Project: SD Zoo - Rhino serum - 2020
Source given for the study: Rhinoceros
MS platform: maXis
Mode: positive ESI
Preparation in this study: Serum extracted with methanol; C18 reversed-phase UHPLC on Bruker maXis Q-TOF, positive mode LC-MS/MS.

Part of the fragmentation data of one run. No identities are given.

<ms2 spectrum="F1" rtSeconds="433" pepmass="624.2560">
<mz_array>622.0298 540.0076</mz_array>
<intensity_array>100.00 10.75</intensity_array>
</ms2>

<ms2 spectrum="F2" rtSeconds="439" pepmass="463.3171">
<mz_array>463.3189 461.3101 461.2580 425.3380 407.2238 353.1984 344.2306 343.2274 323.1497 195.1044 149.1338 149.0232 135.1195 123.0771 123.0416 119.0879 109.1050 97.0667</mz_array>
<intensity_array>100.00 4.43 5.02 2.69 3.11 3.38 2.95 6.85 3.54 2.75 2.92 4.92 2.79 2.95 4.33 3.87 2.85 3.41</intensity_array>
</ms2>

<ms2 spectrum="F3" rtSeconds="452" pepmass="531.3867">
<mz_array>531.3867 529.3501 529.3043 529.2681 516.3717 355.2244 337.2068 295.1496 255.1201 253.0998 237.1111 223.0937 193.0846 123.0424</mz_array>
<intensity_array>100.00 4.16 2.31 2.77 2.18 2.36 2.89 3.00 2.34 3.17 4.39 2.28 2.23 4.60</intensity_array>
</ms2>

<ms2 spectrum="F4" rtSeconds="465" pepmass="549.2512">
<mz_array>549.2497 547.3914 531.2385 522.2581 521.2498 503.2538 493.2583 478.2284 461.2012 449.2294 447.2187 431.2311 376.1713 375.1744 319.1119 265.1072 197.0825 113.0604</mz_array>
<intensity_array>100.00 11.04 3.92 22.94 17.83 5.47 8.07 5.24 6.75 3.78 5.15 7.55 5.90 15.58 10.95 4.10 4.96 3.82</intensity_array>
</ms2>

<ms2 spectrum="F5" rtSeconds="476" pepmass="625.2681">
<mz_array>623.0322 622.0286 558.0153 540.0052 477.9903</mz_array>
<intensity_array>24.62 100.00 4.10 12.52 4.82</intensity_array>
</ms2>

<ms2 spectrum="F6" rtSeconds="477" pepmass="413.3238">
<mz_array>413.3259 411.1867 376.3228 337.2051 253.1060 237.1153 225.0746 223.0952 209.0779 197.0780 193.0844 183.0651 179.0706 165.0909 153.0501 151.0732 123.0414 121.0634</mz_array>
<intensity_array>100.00 4.62 6.37 11.18 4.18 5.35 5.15 13.22 15.99 5.54 5.40 4.96 5.59 7.00 4.86 5.11 10.31 9.82</intensity_array>
</ms2>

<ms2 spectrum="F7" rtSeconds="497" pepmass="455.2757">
<mz_array>455.2770 329.1369 325.1629 295.1495 287.1255 267.1207 251.1263 237.1115 223.0971 209.0774 197.0802 195.1013 193.0852 181.1235 181.0838 164.0783 137.0565 123.0433</mz_array>
<intensity_array>100.00 7.43 6.05 7.19 9.95 6.90 8.00 9.50 5.89 19.98 7.19 6.41 7.23 12.76 7.92 6.09 6.13 13.93</intensity_array>
</ms2>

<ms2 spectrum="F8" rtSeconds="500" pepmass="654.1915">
<mz_array>597.1687 596.1672 595.1732 594.1693 537.1752 496.1519 494.1535 311.1464 196.1335</mz_array>
<intensity_array>12.37 59.96 48.39 100.00 4.38 4.93 12.87 5.70 4.27</intensity_array>
</ms2>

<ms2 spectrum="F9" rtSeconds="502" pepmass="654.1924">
<mz_array>598.1735 597.1708 596.1690 595.1735 594.1693 539.2468 521.1505 496.1520 495.1604 494.1538 337.1643 309.2812 295.1573 291.1172 277.1437 255.1218 123.0416</mz_array>
<intensity_array>6.84 15.66 72.27 37.89 100.00 5.25 4.41 5.20 7.13 19.03 4.88 6.42 7.83 4.17 4.08 4.17 5.91</intensity_array>
</ms2>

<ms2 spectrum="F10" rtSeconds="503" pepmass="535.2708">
<mz_array>535.2706 533.3805 533.2793 508.2769 507.2741 506.2324 463.2795 461.2284 447.2225 436.2548 435.2552 433.2104 265.1419 237.1122 225.0505 181.0833 137.0575 123.0427</mz_array>
<intensity_array>100.00 2.37 1.70 4.18 12.35 3.74 1.65 1.77 5.10 2.70 3.70 1.61 1.68 3.05 1.77 1.72 2.44 4.66</intensity_array>
</ms2>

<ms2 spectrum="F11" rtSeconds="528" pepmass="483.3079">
<mz_array>483.3065 481.2455 423.2343 357.1648 315.1555 295.1495 293.1333 253.1405 237.1079 235.1308 223.0919 221.1120 209.1511 195.0969 193.0842 181.0834 179.0698 123.0421</mz_array>
<intensity_array>100.00 5.62 5.52 8.61 6.53 7.19 6.33 7.44 11.69 7.39 7.54 5.67 7.70 8.61 5.67 19.24 6.63 21.22</intensity_array>
</ms2>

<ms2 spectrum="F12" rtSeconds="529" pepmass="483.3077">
<mz_array>483.3070 481.2716 367.1767 357.1704 295.1508 239.0874 237.1089 235.1308 235.0995 209.0769 195.0987 193.0818 181.1176 181.0844 177.0933 139.0733 123.0409 80.9488</mz_array>
<intensity_array>100.00 6.93 4.38 13.44 7.76 8.91 15.42 5.44 4.77 5.69 6.21 4.43 8.19 8.14 6.36 4.57 15.27 5.69</intensity_array>
</ms2>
